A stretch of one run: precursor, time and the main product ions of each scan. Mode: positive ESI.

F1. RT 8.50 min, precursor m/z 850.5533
184.0727:100 146.9825:57 782.5673:51 783.5687:39 599.5034:31 723.4978:28 577.5145:12 668.5828:10 226.9494:10 600.5114:9 848.6037:8 847.6422:7 725.5172:7 723.3947:7 847.5284:7 206.0546:6 850.5449:6 666.5939:6 724.4868:5 846.6716:5 724.3521:5 784.5732:5

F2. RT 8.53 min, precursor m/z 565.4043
565.4052:100 253.1439:22 563.3992:19 313.2616:10 226.9529:9 309.1609:8 158.9661:8 254.1419:5 563.3546:4 267.2719:4 562.3331:3 307.1505:3 315.1941:3 119.0840:3 133.0571:3 180.1146:3 342.9097:3 358.3665:3 180.1509:2 183.0660:2 311.3032:2 262.2229:2

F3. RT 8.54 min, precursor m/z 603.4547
603.4554:100 307.1609:16 601.4578:13 323.2221:12 309.1889:11 601.3843:10 293.2038:9 309.1446:9 339.2488:8 151.1192:8 195.1036:8 225.1082:7 158.9717:7 308.1385:6 107.0832:6 351.2458:6 249.1147:6 349.2307:6 311.2169:5 181.1622:5 337.2408:5 339.2160:5

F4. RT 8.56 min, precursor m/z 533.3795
239.1245:100 225.1086:28 240.1316:15 267.1584:11 211.0930:11 533.3755:10 253.1344:9 531.3851:6 530.4485:5 531.4510:4 268.1505:4

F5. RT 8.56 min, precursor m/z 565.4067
565.4091:100 226.9573:19 563.4105:19 158.9596:18 563.4385:17 253.1419:16 563.3335:13 309.1559:10 107.0887:10 284.2929:8 312.3326:7 239.1200:7 163.1140:6 267.2723:6 109.0988:6 183.0775:5 314.2639:5 199.1360:5 264.2693:5 283.2649:5 335.2328:5 314.2925:4

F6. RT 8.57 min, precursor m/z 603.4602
603.4526:100 601.4443:28 311.2110:19 337.2392:16 307.1695:15 351.2451:14 363.2741:11 309.1946:11 350.2416:11 211.0999:11 347.2245:10 337.1958:10 321.2061:9 339.2197:9 601.3849:9 375.2344:9 132.1044:8 336.1497:8 221.1528:8 225.1092:8 311.1416:8 277.2229:7

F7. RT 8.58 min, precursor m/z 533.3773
239.1229:100 225.1121:64 211.0958:38 533.3804:27 530.4545:27 240.1286:14 531.4410:13 241.1373:12 209.1192:11 213.0871:9 212.1023:7 267.1585:7 226.1116:7 265.1826:7 531.3734:7 237.1102:6 227.1261:6 197.0860:6 165.0498:6 119.0806:5 531.3311:5 180.1381:5

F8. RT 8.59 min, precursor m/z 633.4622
633.4619:100 631.4535:25 267.1575:25 323.2220:23 226.9526:15 365.2447:9 268.2008:8 338.2311:8 323.1812:8 565.3971:7 184.0755:7 351.2072:7 209.1140:7 339.1774:7 379.2485:6 630.5057:6 630.5598:6 161.1279:6 337.2189:6 149.1305:5 250.1893:5 366.2048:5

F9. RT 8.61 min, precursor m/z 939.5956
939.5947:100 937.5749:4 226.9484:4 184.0717:4 661.4154:2 936.6305:2 675.5400:1 802.5567:1 808.5867:1 216.9232:1 599.4994:1 305.9276:1 306.2338:1 935.6508:1 547.2844:1 652.4686:1 338.2762:1 937.7313:1 347.2055:1 532.4476:1 507.4181:1 739.4788:1

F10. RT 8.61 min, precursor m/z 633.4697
226.9442:100 267.1558:76 565.4116:72 631.4583:70 337.2421:49 323.2126:44 365.2117:42 630.5864:42 158.9681:41 337.2011:36 339.1725:35 631.3770:33 630.4985:32 379.2439:32 566.4085:31 268.2031:30 321.2350:30 367.2185:29 630.4413:26 461.3278:25 268.1596:24 369.3461:23

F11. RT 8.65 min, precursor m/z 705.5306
184.0742:100 351.2475:13 703.4881:12 705.5333:10 703.5280:9 185.0787:8 702.4739:6 337.2331:4 226.9493:4 265.2689:4 702.5137:4

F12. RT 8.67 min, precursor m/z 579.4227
579.4179:100 577.4164:37 268.1606:11 267.1562:9 95.0863:7 323.1979:7 340.3587:6 187.1479:6 211.0901:6 196.1787:6 313.2731:6 145.0880:6 513.3483:5 220.2255:5 173.1098:5 351.2161:5 296.2346:5 517.3647:5 576.3479:5 407.3366:5 183.0784:4 448.3671:4

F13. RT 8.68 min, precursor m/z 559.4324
293.2062:100 294.2124:28 216.9255:14 211.0968:11 158.9654:9 559.4299:9 557.3639:8 313.2654:8 289.2021:6 321.2376:6 236.1998:6 276.2027:5 293.1473:5 275.1939:5 194.1512:5 290.2269:5 277.1307:5 167.1434:5 184.0457:5 256.2667:5 557.3068:5 557.4628:5

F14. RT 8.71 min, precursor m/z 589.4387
323.2155:100 324.2163:22 589.4438:20 325.2158:10 184.8915:10 190.9304:8 587.4681:7 351.2410:6 558.5363:6 226.9306:5 211.0957:5 216.9147:5 105.0783:5 202.8999:5 291.1967:5 295.1857:5 336.1964:4 314.2704:4 321.1992:4 179.1911:4 269.1406:4 267.1471:4

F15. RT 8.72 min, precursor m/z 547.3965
253.1422:100 225.1116:33 239.1244:21 547.3943:14 254.1460:11 545.3714:8 253.0932:7 545.4081:7 216.9214:6 184.8828:5 226.1138:5 211.0839:5 253.0350:4 109.1050:4 136.1332:4 294.8743:3 275.1968:3 227.1193:3 239.0943:3 240.1328:3 200.9600:3 211.0508:3

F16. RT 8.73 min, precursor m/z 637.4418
637.4434:100 635.4769:20 267.1573:16 226.9517:16 311.2897:14 603.4694:14 635.5242:13 283.2598:12 634.4729:12 309.2047:10 267.1065:8 158.9673:8 176.0772:8 322.3197:8 184.0751:7 268.2016:7 369.3343:7 337.2605:6 141.1684:6 183.9751:6 604.4386:6 197.0425:6

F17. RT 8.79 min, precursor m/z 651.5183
649.5032:100 651.5132:74 282.2191:17 648.5172:17 648.4796:15 353.2055:13 393.2374:12 95.0881:12 313.2744:11 394.2617:11 174.9503:11 337.2389:10 339.2489:9 135.0018:8 244.9772:8 264.2047:8 648.5724:8 200.9559:7 581.3611:7 167.0938:7 101.0716:7 195.1053:7

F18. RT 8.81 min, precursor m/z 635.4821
635.4861:100 633.4597:17 351.2460:16 632.4967:14 633.5000:14 226.9504:10 352.2499:9 226.9334:8 633.4142:7 265.1786:6 109.1020:5 283.2701:5 158.9566:4 283.2482:4 311.2933:4 379.2432:4 268.1569:4 287.1628:4 372.1404:4 631.4830:4 603.4032:4 323.2174:3

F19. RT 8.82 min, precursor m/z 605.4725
605.4703:100 603.4501:10 293.2057:7 200.9497:7 323.2177:5 603.3943:5 349.2347:4 309.2138:3 337.2342:3 377.2718:3 602.4826:3 347.2190:2 313.2630:2 321.2381:2 285.2455:2 294.2062:2 603.3300:2 305.2527:2 322.2369:2 311.1788:1 319.2369:1 378.2622:1

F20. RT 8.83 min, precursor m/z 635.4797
635.4836:100 351.2508:8 323.2149:6 632.4885:5 633.4694:5 633.4348:5 226.9516:4 267.1586:3 337.2303:2 379.2390:2 313.2647:2 352.2491:2 158.9664:2 267.1362:2 633.3295:2 324.2139:2 603.4572:2 283.2599:2 321.2432:2 268.1668:1 633.3679:1 267.0937:1

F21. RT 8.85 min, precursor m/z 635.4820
635.4824:100 323.2170:13 632.4885:6 633.4704:5 351.2534:3 379.2347:3 226.9484:2 313.2651:2 324.2200:2 339.2601:1 633.4225:1 267.1576:1 158.9659:1 407.2712:1 283.2646:1 352.2577:1 265.1782:1 158.9487:1 109.1042:1 633.3358:1 311.2547:1 367.2675:1

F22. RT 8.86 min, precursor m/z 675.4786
675.4815:100 184.0719:39 605.4808:32 363.2160:28 673.4937:26 200.9556:21 606.4872:18 419.2356:12 336.9250:11 606.4500:10 349.1970:10 321.2258:9 607.4846:7 226.9541:7 419.1801:6 673.5634:6 421.2248:6 337.2266:5 381.2290:5 377.2603:5 319.2267:5 365.1924:5

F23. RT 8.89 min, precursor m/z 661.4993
661.5016:100 351.2526:11 659.4822:7 323.2151:7 407.2707:4 352.2569:3 365.2115:3 379.2392:3 658.4991:3 365.2368:3 367.2165:3 367.2423:3 184.0752:2 593.4291:2 211.0685:2 320.8575:2 384.2310:2 405.2201:2 460.3587:1 392.2715:1 377.2654:1 235.1344:1

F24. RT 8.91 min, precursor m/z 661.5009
661.5018:100 323.2146:15 351.2491:11 659.4762:8 365.2284:6 379.2467:5 343.2186:3 184.0729:3 324.2149:3 659.4293:2 659.5642:2 407.2688:2 339.2833:2 658.4646:2 252.8826:2 419.2755:2 658.5024:2 312.2653:2 353.1980:2 335.2383:2 367.2037:2 381.2329:2

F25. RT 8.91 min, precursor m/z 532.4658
532.4626:100 200.9450:8 239.1245:5 158.9660:5 307.2210:5 530.4518:4 237.1472:4 529.4662:4 305.1967:4 513.3860:3 121.0793:3 224.1610:3 403.2498:3 139.1098:3 154.0509:3

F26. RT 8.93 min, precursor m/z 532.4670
532.4656:100 200.9502:14 226.9508:9 158.9396:7 530.4064:7 158.9656:7 190.9315:6 530.3794:6 529.3627:5 284.3304:5 529.4314:5

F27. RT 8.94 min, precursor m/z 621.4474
621.4449:100 468.3573:29 619.4884:24 540.0064:16 477.9858:9 469.3561:8 176.0812:8 558.0128:7 393.9657:6 254.1933:5 415.9718:4 470.3392:4 243.0911:3 351.9618:3 541.0154:3 470.3734:3 194.0959:3 475.9800:3 618.6087:3 539.9500:3 257.1214:3 469.2802:3

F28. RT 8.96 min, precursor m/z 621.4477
621.4500:100 619.4725:35 540.0001:34 468.3598:25 475.9989:17 558.0214:13 477.9854:12 469.3593:10 176.0779:8 393.9716:8 540.9965:7 415.9694:6 413.9770:6 289.9399:5 371.9537:5 395.9625:5 313.2779:5 333.9504:5 619.5524:5 618.6058:5 269.9319:5 133.1027:5

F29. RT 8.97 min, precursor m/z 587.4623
321.2389:100 293.2083:55 322.2511:19 294.2083:18 587.4678:12 289.2100:11 585.4332:10 200.9491:8 317.2153:7 275.1967:7 239.1256:7 584.5740:6 293.1599:6 303.2282:5 216.9210:5 323.2363:5 211.0768:5 226.9599:5 244.9875:4 334.2477:4 158.9638:4 246.2297:4

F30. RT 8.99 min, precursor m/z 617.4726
351.2489:100 323.2177:79 617.4704:25 352.2509:23 324.2239:17 353.2565:4 351.1679:4 615.4886:3 323.1249:3

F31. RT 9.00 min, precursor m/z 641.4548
605.4766:100 606.4769:31 200.9502:27 639.4831:16 293.2090:12 606.3593:11 639.3951:11 349.1934:10 313.2717:10 311.2779:10 101.0219:7 363.2044:7 365.2350:7 638.6036:7 190.9306:7 360.2010:7 283.2596:7 175.0372:6 216.1137:6 363.1794:6 105.0628:6 271.0104:6

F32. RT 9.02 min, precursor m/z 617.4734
323.2172:100 351.2484:52 617.4732:18 324.2218:16 352.2533:9 615.4797:3 615.4509:3

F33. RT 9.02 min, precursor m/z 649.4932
649.5010:100 647.4819:23 337.2406:10 646.5189:8 323.2238:7 351.2506:7 583.4492:6 279.1524:5 262.2494:5 281.2226:5 379.2116:5 407.2771:5 139.0369:5 337.1740:5 373.2339:5 352.2462:4 399.2462:4 367.1983:4 226.9571:4 363.2460:4 393.2627:4 647.3587:4

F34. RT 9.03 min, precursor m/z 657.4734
363.2140:100 657.4799:34 364.2167:28 655.5040:12 655.4791:12 123.1206:9 365.2281:8 373.3000:7 345.2431:7 349.2052:6 655.4276:6 590.4837:6 619.4834:5 237.1337:5 200.9573:5 195.1067:5 293.2014:4 162.9887:4 347.2212:4 366.1911:4 620.5017:4 327.2228:4

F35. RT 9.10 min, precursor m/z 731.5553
363.2137:100 731.5611:54 184.0732:42 364.2177:32 364.1697:6 663.5226:5 365.2297:4 226.9525:4 729.5132:4

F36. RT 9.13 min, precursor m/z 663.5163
663.5178:100 351.2514:8 661.5058:6 660.5208:4 407.2714:3 352.2455:2 200.9494:2 661.4175:2 226.9541:2 366.2352:1 313.2757:1 659.5081:1 187.1376:1 320.8700:1 343.2279:1 225.1138:1 407.2206:1 631.4650:1 408.2844:1 631.5038:1 323.2102:1 365.2622:1

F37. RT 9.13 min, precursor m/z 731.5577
363.2121:100 731.5598:49 364.2156:22 184.0737:18 663.5175:5 365.2234:4

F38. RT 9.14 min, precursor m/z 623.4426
540.0018:100 321.2396:82 621.4812:81 293.2038:63 620.4945:45 340.3561:39 477.9931:39 558.0181:36 455.9912:36 393.9797:34 623.4379:29 226.9539:26 559.4277:26 311.2971:24 216.9191:24 621.8983:22 331.9513:20 158.9669:17 415.9783:16 587.4599:16 329.1769:16 343.2277:16

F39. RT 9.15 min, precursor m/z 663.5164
663.5166:100 351.2513:10 661.5111:4 407.2744:4 660.5224:3 352.2527:2 313.2717:1 408.2823:1 660.4542:1

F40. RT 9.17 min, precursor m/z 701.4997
633.5023:100 634.5070:34 699.4875:21 226.9525:20 158.9642:13 635.4685:11 363.2133:10 321.2383:10 352.2451:10 698.4955:10 377.2703:9 447.2736:8 407.2759:8 377.2333:8 337.2589:7 613.4726:7 184.0805:7 319.2225:7 407.2397:6 333.2055:6 349.2510:6 662.5172:6

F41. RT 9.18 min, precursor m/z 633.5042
633.5033:100 631.4892:15 321.2403:9 313.2731:6 377.2604:6 351.2484:4 337.2296:3 323.2241:2 349.2371:2 322.2412:2 226.9533:1 631.3895:1 378.2582:1 352.2525:1 630.4756:1 337.2729:1 314.2722:1 293.2043:1 319.2236:1 335.2442:1 375.2332:1 339.2634:1

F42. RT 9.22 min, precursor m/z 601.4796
349.2286:100 307.2248:46 319.2196:34 321.2401:30 293.2033:28 291.1884:27 377.2618:21 321.2201:20 599.4357:16 289.2132:16 345.2453:10 463.3719:8 307.1620:8 317.2188:8 97.1032:8 292.1858:8 325.2101:8 226.9548:7 109.1045:7 290.2074:7 347.2541:7 305.2023:7

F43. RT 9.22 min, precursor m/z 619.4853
619.4910:100 540.0068:47 617.4808:45 323.2229:23 477.9877:22 351.2471:22 558.0157:15 363.2492:12 335.2210:12 293.2059:11 415.9672:10 352.2533:10 393.9694:10 317.2402:9 413.9459:8 477.9217:8 352.9422:8 161.1240:7 353.1835:7 616.4694:7 293.1796:7 455.9942:7

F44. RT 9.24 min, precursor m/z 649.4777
649.4771:100 647.5089:42 468.3545:18 204.1126:17 587.4597:10 646.5008:10 319.2241:5 371.2038:5 588.4714:4 469.3449:4 339.2529:4 185.0631:4 647.3874:4 232.9127:4 244.1042:4 200.0695:3 585.4548:3 281.1796:3 321.2273:3 325.1913:3 243.0973:3 335.1546:3

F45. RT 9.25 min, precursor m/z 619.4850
619.4843:100 617.4778:67 540.0031:53 351.2491:48 323.2159:33 558.0110:31 475.9920:22 393.9690:17 477.9674:17 455.9894:15 324.2153:14 361.2422:14 239.1284:14 413.9804:13 335.2231:12 293.2061:11 307.2275:11 291.9382:11 351.9652:11 290.9258:11 353.2686:11 616.5884:10

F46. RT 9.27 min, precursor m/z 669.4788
633.5103:100 634.5114:35 666.5214:26 629.3796:15 667.5319:14 667.4796:13 630.3829:11 321.2415:10 669.4698:9 349.2141:9 226.9531:8 635.5193:7 665.5268:6 389.2731:6 613.4789:6 311.3064:6 633.3582:5 634.4321:5 629.2478:5 363.1864:5 377.2616:5 629.3275:5

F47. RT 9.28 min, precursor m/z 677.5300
677.5317:100 675.5147:38 200.9532:30 675.4466:14 674.5137:13 381.2333:13 611.4611:10 307.1913:9 545.3578:8 351.2556:7 365.2463:7 351.2261:7 411.2491:6 607.4761:6 422.3054:5 614.4663:5 155.0432:5 350.2370:5 364.2669:5 381.2038:5 226.9306:4 273.1920:4

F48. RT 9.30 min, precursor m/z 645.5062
351.2493:100 352.2545:18 645.5073:16 379.2857:7 643.4964:6

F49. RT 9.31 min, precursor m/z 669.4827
633.5053:100 634.5083:40 666.5287:22 667.5417:18 667.4666:16 226.9537:15 321.2413:13 666.4585:12 200.9576:7 311.2652:7 349.2401:7 377.2264:7 311.3061:7 158.9653:6 313.2828:6 635.5148:6 349.1856:6 629.3641:6 667.3655:5 633.3843:5 667.6097:5 633.3287:5

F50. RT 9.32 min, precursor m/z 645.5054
351.2492:100 352.2534:19 645.5053:12

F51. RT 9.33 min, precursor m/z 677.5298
677.5241:100 675.5251:27 351.2440:15 674.5160:12 365.2682:10 674.4693:10 611.4680:8 393.2190:7 184.0699:6 337.2340:6 249.1149:6 674.3782:6 421.2900:6 352.2479:6 370.3593:6 327.2958:5 310.2495:5 200.9473:5 311.2154:5 611.4249:5 609.4525:5 366.2122:4

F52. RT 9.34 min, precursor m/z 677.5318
677.5289:100 200.9512:25 675.5413:25 675.4838:23 351.2540:11 611.4612:10 674.4615:7 413.3365:7 674.5395:6 223.1256:6 184.0667:6 367.1824:6 233.1508:6 407.2755:5 408.2945:5 288.9374:5 295.1583:5 409.2792:5 235.1297:5 309.1968:5 226.9441:5 151.1028:5

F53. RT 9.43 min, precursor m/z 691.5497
691.5496:100 323.2173:79 689.5122:18 324.2223:18 297.1807:12 324.1928:10 688.5176:8 325.2123:7 226.9435:6 688.6033:6 301.2113:6 239.1255:6 218.9243:6 351.2232:5 379.2755:5 689.3729:5 302.2164:4 321.2802:4 352.2718:4 304.2258:3 141.0097:3 433.2602:3

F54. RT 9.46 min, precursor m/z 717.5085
717.5063:100 335.1839:59 325.2122:10 423.2687:10 715.5298:10 297.1781:8 336.1848:8 169.0418:8 299.1906:8 647.5137:7 321.2450:7 303.2261:6 327.1948:6 463.2617:6 378.9082:6 714.5226:6 135.0064:6 303.2062:5 317.2490:5 459.3035:5 336.1422:5 450.3138:5

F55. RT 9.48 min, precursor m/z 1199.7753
1199.7819:100 1197.7668:9 362.9316:7 226.9528:5 294.9210:5 420.8760:5 474.9323:4 364.3263:4 352.8898:4 430.8911:4 641.4754:3 1197.7148:3 200.9508:3 687.5383:3

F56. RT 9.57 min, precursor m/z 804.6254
226.9546:100 184.0717:75 801.6079:57 802.5883:45 801.5551:31 549.3472:27 158.9631:27 200.9495:26 625.4794:23 225.1105:22 146.9785:20 218.9136:20 507.3334:20 613.4654:20 669.5203:19 739.6267:18 617.4872:18 159.9644:18 616.5001:17 327.2259:16 270.9877:15 273.3265:15

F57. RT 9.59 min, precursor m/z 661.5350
661.5338:100 377.2618:86 659.5167:78 351.2523:25 378.2712:23 367.2808:23 365.2734:21 365.2293:16 321.2412:15 277.1708:14 351.2262:12 405.2537:9 658.4750:9 659.6035:9 658.5295:9 161.1347:8 368.2795:8 225.0724:8 405.3018:8 263.2511:8 313.2661:7 337.2327:7

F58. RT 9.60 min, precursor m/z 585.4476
585.4442:100 331.2252:18 529.3839:9 582.5937:8 295.2105:6 301.2150:5 216.1384:4 107.0870:4 226.9523:4 530.3844:4 304.1834:4 333.2432:4 244.0487:4 583.4246:4 121.1061:4 252.9544:4 447.7767:4

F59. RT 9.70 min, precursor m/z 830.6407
830.6412:100 226.9519:38 216.9224:13 828.6438:8 828.6915:7 253.1056:7 352.8859:6 827.5920:6 538.3863:6 546.3840:5 828.5817:5 184.0868:5 827.6576:5 827.5507:5 225.1141:5 647.4423:5 647.5156:5 158.9669:5 693.5532:5 213.0861:4 644.5413:4 828.7429:4

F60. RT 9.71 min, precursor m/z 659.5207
377.2639:100 659.5186:50 367.2704:30 657.5086:26 293.2029:22 591.4764:18 291.1970:17 657.4294:11 200.9498:11 158.9667:10 589.4896:10 351.2584:9 379.2578:9 349.2491:9 216.9213:8 378.2652:8 218.9135:8 289.1721:8 349.2099:8 294.2076:7 657.3358:7 209.1178:7

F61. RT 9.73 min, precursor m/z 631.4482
563.4671:100 377.2612:60 226.9488:35 564.4603:28 321.2455:16 158.9598:15 629.4922:15 378.2648:14 563.3469:14 349.2219:13 301.2111:12 337.2290:11 273.1858:8 565.4766:8 563.2817:8 373.3008:8 350.2178:7 317.2171:6 628.4852:6 586.3795:6 184.0734:6 331.2703:6

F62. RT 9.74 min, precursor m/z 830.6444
830.6499:100 226.9512:32 158.9645:11 827.5578:11 649.5277:10 158.9521:10 184.0735:10 827.5972:10 216.9231:9 827.6901:9 533.3416:8 647.5146:8 317.2479:8 647.4949:7 278.1654:7 578.3217:7 225.1087:7 333.2374:7 763.5311:7 352.8807:6 536.3652:6 337.1857:6

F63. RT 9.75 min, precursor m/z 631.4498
563.4673:100 377.2689:51 564.4656:43 226.9544:42 321.2364:42 629.5005:36 158.9621:23 337.2376:23 377.2241:20 253.1391:17 349.2464:13 565.4437:12 378.2466:10 349.2755:10 375.2404:10 363.2455:9 628.5084:9 565.4869:9 373.3009:9 319.2335:8 321.1853:8 365.2737:8

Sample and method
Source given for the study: animalia
Acquired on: maXis
Preparation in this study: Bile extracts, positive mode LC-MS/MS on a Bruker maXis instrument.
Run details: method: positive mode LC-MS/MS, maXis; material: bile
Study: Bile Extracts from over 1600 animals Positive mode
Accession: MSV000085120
